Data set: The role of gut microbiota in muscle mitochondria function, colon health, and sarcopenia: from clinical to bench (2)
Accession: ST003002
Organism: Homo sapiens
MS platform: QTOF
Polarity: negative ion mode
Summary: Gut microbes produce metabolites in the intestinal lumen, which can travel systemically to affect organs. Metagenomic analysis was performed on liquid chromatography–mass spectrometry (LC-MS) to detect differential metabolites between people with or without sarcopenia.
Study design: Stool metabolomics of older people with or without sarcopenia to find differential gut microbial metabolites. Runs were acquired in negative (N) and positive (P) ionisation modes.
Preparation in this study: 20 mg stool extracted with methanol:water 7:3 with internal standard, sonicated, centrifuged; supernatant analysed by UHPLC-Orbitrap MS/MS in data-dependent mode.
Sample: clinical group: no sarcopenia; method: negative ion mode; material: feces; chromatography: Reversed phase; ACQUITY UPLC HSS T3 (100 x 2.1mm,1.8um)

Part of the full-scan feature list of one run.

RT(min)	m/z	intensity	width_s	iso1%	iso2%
7.49	573.193	6.2e2	3	-	-
7.51	779.544	6.8e2	2	-	-
7.51	474.246	6.1e2	3	-	-
7.51	447.227	3.6e2	2	-	-
7.52	199.133	3.0e2	3	-	-
7.54	222.829	3.3e2	5	-	-
7.55	211.134	4.5e2	3	-	-
7.55	171.103	3.2e2	4	-	-
7.56	200.904	2.5e2	4	-	-
7.57	412.218	5.7e2	3	-	-
7.57	488.236	5.6e2	3	-	-
7.58	195.933	9.1e2	57	-	-
7.59	437.341	8.9e2	4	-	-
7.59	119.947	5.4e2	58	-	-
7.59	499.330	4.2e2	3	-	-
7.59	499.916	3.4e2	21	-	-
7.59	201.904	2.7e2	6	-	-
7.60	169.159	7.0e2	39	-	-
7.60	195.139	5.2e2	3	-	-
7.60	189.861	3.9e2	16	-	-
7.60	634.888	3.4e2	19	-	-
7.61	173.013	3.7e2	14	-	-
7.61	197.963	3.0e2	3	-	-
7.62	197.930	3.0e2	7	-	-
7.62	465.302	2.8e2	6	-	-
7.64	191.858	4.3e2	22	-	-
7.65	172.884	5.8e2	68	-	-
7.65	247.892	5.7e2	32	-	-
7.66	277.769	3.4e2	10	-	-
7.66	141.867	2.5e2	4	-	-
7.67	223.841	3.0e2	3	-	-
7.67	220.873	2.9e2	8	-	-
7.69	182.930	3.7e2	11	-	-
7.69	222.829	3.5e2	5	-	-
7.69	97.931	3.2e2	4	-	-
7.70	526.312	3.1e2	2	-	-
7.71	201.834	3.8e2	26	-	-
7.71	197.962	3.0e2	8	-	-
7.72	206.974	3.6e2	9	-	-
7.74	500.336	4.9e2	3	-	-
7.74	293.175	3.6e2	4	-	-
7.75	499.331	7.3e2	3	-	-
7.75	194.956	3.7e2	34	-	-
7.75	472.312	3.6e2	2	-	-
7.76	449.326	4.3e2	2	-	-
7.77	211.000	3.9e2	17	-	-
7.77	172.142	3.6e2	11	-	-
7.77	97.932	2.8e2	3	-	-
7.78	493.356	1.1e3	3	-	-
7.79	494.361	7.6e2	3	-	-
7.79	438.260	5.3e2	2	-	-
7.79	387.253	5.3e2	3	-	-
7.81	983.990	3.7e2	132	-	-
7.81	171.104	3.6e2	21	-	-
7.83	218.876	9.1e2	73	-	-
7.84	634.888	3.9e2	7	-	-
7.84	349.214	3.7e2	2	-	-
7.85	182.930	4.2e2	14	-	-
7.86	389.268	4.5e2	3	-	-
7.87	222.829	3.1e2	9	-	-
7.87	218.006	2.9e2	12	-	-
7.88	170.887	8.4e2	63	-	-
7.88	650.865	2.6e2	8	-	-
7.89	240.924	2.4e2	6	-	-
7.90	173.013	3.5e2	13	-	-
7.91	197.765	3.4e2	4	-	-
7.91	500.912	2.7e2	7	-	-
7.91	193.815	2.6e2	3	-	-
7.93	199.902	7.8e2	33	-	-
7.93	770.861	3.2e2	15	-	-
7.94	243.790	5.1e2	49	-	-
7.95	201.025	7.4e2	51	-	-
7.95	408.251	3.4e2	2	-	-
7.96	515.303	5.2e2	7	-	-
7.98	281.248	6.3e2	37	-	-
7.98	197.963	2.8e2	5	-	-
7.99	427.208	4.4e2	3	-	-
7.99	523.238	3.4e2	2	-	-
7.99	311.222	2.8e2	2	-	-
7.99	216.855	2.7e2	6	-	-
8.00	277.769	3.3e2	22	-	-
8.01	224.826	3.5e2	9	-	-
8.01	450.261	6.9e2	4	-	-
8.01	240.924	3.0e2	6	-	-
8.03	189.861	3.2e2	16	-	-
8.05	183.175	5.2e2	47	-	-
8.05	260.946	3.5e2	32	-	-
8.05	255.196	3.2e2	14	-	-
8.06	241.793	7.4e2	75	-	-
8.06	143.991	4.8e2	26	-	-
8.06	279.767	3.5e2	17	-	-
8.06	98.957	3.5e2	9	-	-
8.06	201.905	4.1e2	20	-	-
8.06	117.020	3.9e2	23	-	-
8.08	639.408	7.7e2	4	-	-
8.08	284.931	2.7e2	7	-	-
8.09	211.000	3.6e2	21	-	-
8.09	159.939	3.0e2	2	-	-
8.10	487.271	8.1e2	5	-	-
8.11	473.287	9.0e2	6	-	-
8.11	511.232	5.5e2	3	-	-
8.11	539.243	4.6e2	4	-	-
8.11	528.202	3.2e2	2	-	-
8.11	552.247	2.9e2	4	-	-
8.11	554.121	9.6e2	5	31	31
8.11	573.194	7.8e2	5	-	-
8.11	132.900	6.6e2	6	-	-
8.11	555.222	5.3e2	3	-	-
8.11	575.191	3.0e2	2	-	-
8.12	454.279	1.0e3	4	-	-
8.12	552.125	9.9e2	4	-	-
8.12	531.201	5.1e2	4	-	-
8.14	197.962	3.8e2	19	-	-
8.14	549.272	3.8e2	4	-	-
8.15	241.216	5.2e2	2	-	-
8.15	538.186	4.9e2	3	-	-
8.15	523.240	4.4e2	2	-	-
8.15	529.866	4.2e2	63	-	-
8.17	201.905	3.5e2	11	-	-
8.18	259.816	4.4e2	9	-	-
8.19	119.947	3.8e2	11	-	-
8.19	270.974	3.1e2	10	-	-
8.20	465.302	3.7e2	29	-	-
8.21	247.892	5.7e2	7	-	-
8.21	101.002	4.1e2	50	-	-
8.21	234.976	2.7e2	3	-	-
8.22	277.770	2.6e2	7	-	-
8.23	195.933	6.0e2	11	-	-
8.23	194.928	3.8e2	5	-	-
8.23	60.988	2.7e2	5	-	-
8.24	189.861	3.0e2	5	-	-
8.25	199.902	6.5e2	8	-	-
8.25	260.946	2.9e2	6	-	-
8.25	98.957	3.4e2	3	-	-
8.25	191.857	3.1e2	3	-	-
8.27	199.170	4.5e2	11	-	-
8.28	457.330	6.0e2	2	-	-
8.28	173.013	3.0e2	3	-	-
8.29	216.854	3.6e2	9	-	-
8.30	160.935	4.1e2	18	-	-
8.30	284.931	3.1e2	14	-	-
8.30	186.158	3.1e2	5	-	-
8.30	476.274	5.2e2	2	-	-
8.31	434.266	9.3e2	3	-	-
8.32	159.939	3.8e2	11	-	-
8.33	500.913	3.4e2	13	-	-
8.35	171.139	1.0e3	4	-	-
8.35	494.293	7.7e2	6	-	-
8.35	534.303	1.0e3	4	44	-
8.35	518.337	8.7e2	5	45	-
8.35	534.266	8.2e2	4	50	-
8.35	498.324	5.8e2	4	-	-
8.35	599.175	5.6e2	4	-	-
8.35	872.672	3.4e2	2	-	-
8.35	496.293	3.3e2	3	-	-
8.36	315.253	6.0e2	3	-	-
8.36	597.176	4.8e2	4	-	-
8.36	495.299	4.2e2	5	-	-
8.36	117.020	3.5e2	6	-	-
8.36	556.284	3.2e2	3	-	-
8.38	576.252	5.2e2	5	-	-
8.39	102.924	3.8e2	6	-	-
8.40	281.248	5.1e2	21	-	-
8.40	770.860	3.2e2	3	-	-
8.41	170.887	6.6e2	41	-	-
8.41	194.927	3.5e2	2	-	-
8.42	218.876	7.1e2	42	-	-
8.42	143.868	3.5e2	11	-	-
8.44	219.845	8.5e2	13	-	-
8.44	257.819	7.2e2	17	-	-
8.44	244.199	4.7e2	33	-	-
8.44	145.865	3.2e2	9	-	-
8.44	277.770	3.0e2	6	-	-
8.45	255.821	8.2e2	20	-	-
8.45	259.815	3.1e2	3	-	-
8.45	191.858	2.8e2	5	-	-
8.46	243.790	5.1e2	21	-	-
8.46	186.158	4.0e2	7	-	-
8.46	159.939	3.3e2	8	-	-
8.47	143.991	3.6e2	26	-	-
8.48	176.837	3.1e2	7	-	-
8.49	449.326	4.6e2	2	-	-
8.49	221.842	4.6e2	20	-	-
8.50	101.925	4.2e2	7	-	-
8.51	211.000	3.0e2	9	-	-
8.52	270.974	3.3e2	10	-	-
8.53	241.181	8.9e2	21	-	-
8.53	160.936	4.6e2	34	-	-
8.55	515.303	9.0e2	7	-	-
8.56	194.989	2.6e2	5	-	-
8.57	172.884	5.2e2	18	-	-
8.57	198.907	4.7e2	20	-	-
8.58	554.343	3.3e2	3	-	-
8.60	194.956	3.2e2	4	-	-
8.60	119.947	4.5e2	21	-	-
8.61	199.902	8.3e2	46	-	-
8.61	241.793	6.7e2	22	-	-
8.61	102.924	3.0e2	7	-	-
8.61	189.860	2.8e2	5	-	-
8.62	145.865	2.9e2	4	-	-
